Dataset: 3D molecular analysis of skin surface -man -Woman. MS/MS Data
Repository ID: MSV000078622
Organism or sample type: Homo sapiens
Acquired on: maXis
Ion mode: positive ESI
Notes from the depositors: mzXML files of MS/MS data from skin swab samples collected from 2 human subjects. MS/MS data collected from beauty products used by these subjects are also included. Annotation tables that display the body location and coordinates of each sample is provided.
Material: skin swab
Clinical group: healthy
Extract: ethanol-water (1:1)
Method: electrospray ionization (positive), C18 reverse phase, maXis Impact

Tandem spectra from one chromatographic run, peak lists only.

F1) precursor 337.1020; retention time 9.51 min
{"peakList": [[127.860,15],[149.129,13],[174.196,13],[203.174,15],[205.116,12],[225.107,15],[226.948,16],[279.148,15],[303.302,22],[321.306,18],[322.299,13],[335.183,22],[335.239,13],[337.105,100]]}

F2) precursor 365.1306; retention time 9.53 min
{"peakList": [[158.963,22],[168.008,22],[177.212,26],[219.844,21],[226.954,100],[228.953,24],[284.934,21],[301.669,20],[316.975,22],[321.017,21],[358.980,20],[362.302,23],[363.178,20],[363.428,23]]}

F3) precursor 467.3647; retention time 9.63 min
{"peakList": [[129.957,17],[244.046,11],[295.221,16],[367.285,11],[402.301,13],[443.674,18],[465.287,8],[465.352,12],[467.367,100]]}

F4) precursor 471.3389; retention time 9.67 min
{"peakList": [[133.994,39],[176.169,46],[197.968,35],[269.959,27],[319.183,37],[454.480,10],[469.167,35],[469.228,37],[469.335,42],[469.344,24],[469.351,40],[469.364,26],[471.338,100]]}

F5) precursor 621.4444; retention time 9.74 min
{"peakList": [[216.920,13],[222.148,15],[322.194,16],[362.922,13],[365.148,14],[386.311,13],[494.757,16],[605.387,16],[617.940,15],[618.436,22],[619.420,28],[619.458,16],[619.539,13],[621.445,100]]}

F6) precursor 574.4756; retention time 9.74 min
{"peakList": [[123.146,28],[201.955,31],[243.940,42],[282.275,35],[297.887,34],[305.155,27],[316.220,30],[365.133,30],[386.338,39],[435.336,40],[521.265,36],[554.541,30],[572.355,41],[572.391,100]]}

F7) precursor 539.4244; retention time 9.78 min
{"peakList": [[200.950,26],[226.957,24],[249.144,12],[268.947,12],[336.929,14],[350.940,15],[404.961,13],[412.983,12],[524.190,14],[536.606,24],[537.372,39],[537.447,22],[537.868,40],[539.425,100]]}

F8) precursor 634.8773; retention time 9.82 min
{"peakList": [[158.963,51],[225.075,24],[226.949,65],[337.238,24],[362.924,63],[405.937,25],[430.912,69],[498.901,100],[566.898,55],[611.054,28],[614.093,28],[619.412,24],[633.089,24],[633.356,30]]}

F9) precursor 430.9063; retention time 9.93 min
{"peakList": [[135.091,15],[151.018,13],[188.876,15],[226.951,98],[227.065,17],[227.975,14],[288.750,18],[294.936,28],[362.928,100],[363.045,16],[386.469,14],[429.202,17],[429.233,16],[429.301,38]]}

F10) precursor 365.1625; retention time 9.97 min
{"peakList": [[112.986,31],[148.165,29],[158.968,29],[226.951,100],[227.955,30],[255.071,26],[267.040,24],[294.938,26],[308.219,28],[323.273,27],[339.248,24],[346.208,28],[363.233,26],[363.309,24]]}

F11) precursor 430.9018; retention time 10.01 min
{"peakList": [[86.045,24],[158.964,32],[159.044,33],[203.148,31],[203.177,13],[226.949,100],[227.941,27],[231.177,30],[388.917,28],[390.210,31],[394.827,20]]}

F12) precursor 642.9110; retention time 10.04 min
{"peakList": [[283.258,49],[311.291,56],[312.295,88],[448.677,49],[584.872,47],[595.349,53],[606.406,55],[606.874,71],[607.370,58],[639.924,67],[640.005,62],[640.457,100],[640.465,64],[640.585,84]]}

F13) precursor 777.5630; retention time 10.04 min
{"peakList": [[288.918,29],[304.888,29],[338.336,29],[442.865,28],[480.299,29],[581.939,28],[702.508,35],[709.483,26],[714.795,29],[758.848,31],[761.741,40],[774.699,29],[774.998,32],[777.569,100]]}

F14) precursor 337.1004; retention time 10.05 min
{"peakList": [[128.105,19],[153.131,21],[163.012,14],[177.095,15],[198.195,26],[236.889,15],[275.168,15],[288.868,22],[331.989,18],[332.225,21],[337.103,100]]}
